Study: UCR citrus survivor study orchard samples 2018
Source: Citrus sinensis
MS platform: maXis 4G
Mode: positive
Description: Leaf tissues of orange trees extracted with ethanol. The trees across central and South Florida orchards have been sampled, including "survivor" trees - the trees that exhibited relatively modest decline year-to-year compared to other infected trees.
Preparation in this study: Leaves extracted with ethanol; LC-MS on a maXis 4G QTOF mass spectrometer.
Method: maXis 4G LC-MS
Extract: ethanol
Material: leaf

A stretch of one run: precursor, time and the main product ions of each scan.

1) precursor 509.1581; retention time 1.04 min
177.052:7
185.043:6
251.070:42
252.072:5
259.098:5
269.085:6
281.080:100
282.083:11
299.091:15

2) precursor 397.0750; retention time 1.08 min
85.029:4
105.032:6
109.032:5
114.094:4
121.065:6
123.058:4
129.104:6
145.028:5
149.020:5
150.089:5
153.092:4
153.112:4
154.087:4
187.044:4
189.037:4
208.068:4
216.071:4
227.057:5
229.092:11
230.085:6
234.104:5
239.025:6
243.088:4
245.104:5
257.032:5
263.069:8
264.024:4
271.045:7
277.056:5
289.056:4
353.088:10
373.036:6
377.033:4
395.106:4
395.146:11
397.074:100

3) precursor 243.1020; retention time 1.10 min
95.050:4
123.046:4
131.048:41
133.055:5
145.064:10
155.053:4
156.091:4
161.038:4
165.071:9
172.115:7
173.062:10
176.066:4
177.130:4
185.066:5
187.036:9
188.049:5
189.026:4
189.055:100
199.040:5
201.052:19
202.058:6
212.085:6
213.050:7
213.087:7
215.073:6
222.082:5
225.151:4
227.068:10
228.041:5
229.086:9
237.841:6
240.995:5
243.104:74

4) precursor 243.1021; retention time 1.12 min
95.087:7
97.973:4
105.041:5
122.062:4
129.071:8
129.107:5
130.043:5
131.048:38
135.120:4
137.051:5
145.062:4
145.888:5
147.042:5
156.019:6
157.067:4
157.096:4
159.040:5
159.065:4
161.064:5
161.135:4
169.084:5
171.075:4
175.037:17
175.116:4
187.038:19
189.020:6
189.055:82
190.059:6
196.038:4
199.074:5
201.054:21
212.089:4
213.056:9
227.077:5
229.087:9
243.104:100

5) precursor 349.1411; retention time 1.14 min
83.035:4
85.027:8
97.030:3
97.065:6
105.070:3
109.105:4
121.030:5
127.040:6
138.054:4
144.972:3
147.044:6
151.045:5
161.055:4
167.090:3
171.067:5
177.060:7
187.978:4
191.050:3
207.064:3
209.056:4
217.035:4
217.087:3
221.072:4
227.086:4
261.104:3
285.187:3
289.065:4
313.171:3
319.095:3
330.707:7
331.166:6
332.128:6
347.097:16
347.128:17
347.174:5
349.144:100

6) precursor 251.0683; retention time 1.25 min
77.039:5
85.029:5
97.028:11
101.023:13
117.054:5
117.070:5
123.045:8
132.008:12
136.061:5
137.034:5
143.052:5
145.029:7
145.048:6
146.060:8
147.064:12
163.050:11
166.051:5
166.084:5
169.053:5
189.053:6
189.074:5
191.004:7
193.088:6
194.048:9
198.094:7
204.060:9
206.986:5
207.020:5
214.989:5
222.080:5
227.033:7
231.054:5
232.052:5
241.062:5
249.198:7
251.069:100

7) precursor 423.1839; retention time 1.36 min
105.034:4
120.080:3
128.048:3
151.050:3
156.093:3
157.090:3
160.075:4
175.081:3
176.070:9
177.025:3
177.052:10
177.128:6
185.074:4
200.067:3
201.009:4
207.134:3
209.155:5
220.113:3
225.151:6
226.155:3
227.159:3
234.993:3
235.095:4
246.116:4
259.107:4
261.180:11
262.066:4
264.119:13
265.152:5
274.080:6
274.106:5
275.105:4
289.107:3
411.723:3
421.171:8
423.183:100

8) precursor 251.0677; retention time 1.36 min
85.026:20
88.008:10
103.040:23
105.033:9
109.030:10
110.063:12
116.074:11
117.057:9
129.017:17
129.075:9
132.153:12
136.070:10
141.072:9
144.961:10
146.041:10
147.042:27
154.037:12
169.088:10
175.829:11
176.047:15
176.092:10
176.967:10
186.055:10
201.079:11
202.085:14
204.073:9
205.165:15
207.129:9
209.096:10
219.058:10
228.094:11
232.057:9
233.123:9
235.050:11
237.037:13
251.069:100

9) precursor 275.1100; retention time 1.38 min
83.050:4
95.087:4
111.054:4
128.059:4
130.050:14
144.080:17
144.104:8
172.075:25
172.098:51
173.077:7
174.092:4
184.074:3
190.107:5
200.072:4
202.087:80
203.088:12
209.086:6
217.106:7
224.106:4
226.087:17
226.121:4
229.088:6
232.104:6
241.103:5
256.134:45
257.140:11
258.097:4
259.099:14
275.113:100

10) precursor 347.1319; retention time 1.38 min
81.030:26
84.087:12
85.029:22
86.098:12
99.045:13
109.066:11
116.071:16
120.087:11
121.100:12
123.116:19
125.062:16
127.036:24
133.101:12
139.112:20
166.049:13
167.067:15
167.107:30
169.126:21
170.059:23
177.055:14
183.068:15
185.077:19
187.137:13
188.066:12
207.138:13
226.116:11
243.173:21
269.030:11
272.121:13
287.088:12
300.126:15
301.127:14
311.088:11
329.124:14
345.152:21
347.133:100

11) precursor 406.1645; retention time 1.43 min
85.028:5
99.043:5
99.081:5
109.029:5
116.016:5
127.037:11
137.098:5
144.015:5
145.027:33
145.048:9
152.041:6
156.086:13
160.075:9
162.024:12
162.054:28
163.065:6
174.098:15
177.055:97
178.057:13
179.050:10
199.036:25
216.068:6
225.150:5
229.142:5
233.025:25
233.091:6
244.059:5
259.112:100
260.113:21
277.123:10
331.130:6
361.148:5
388.145:5
389.148:4
404.194:4
406.165:41

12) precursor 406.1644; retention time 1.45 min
76.021:7
84.043:5
85.029:5
98.097:6
107.087:4
116.017:6
117.034:4
121.067:5
127.039:4
145.028:20
145.054:8
149.060:9
156.084:12
157.075:5
160.077:14
162.022:16
162.055:31
174.093:12
175.097:5
177.055:100
178.057:8
179.051:7
199.037:19
223.136:4
233.027:14
259.112:100
260.115:10
277.124:7
331.135:11
406.166:32
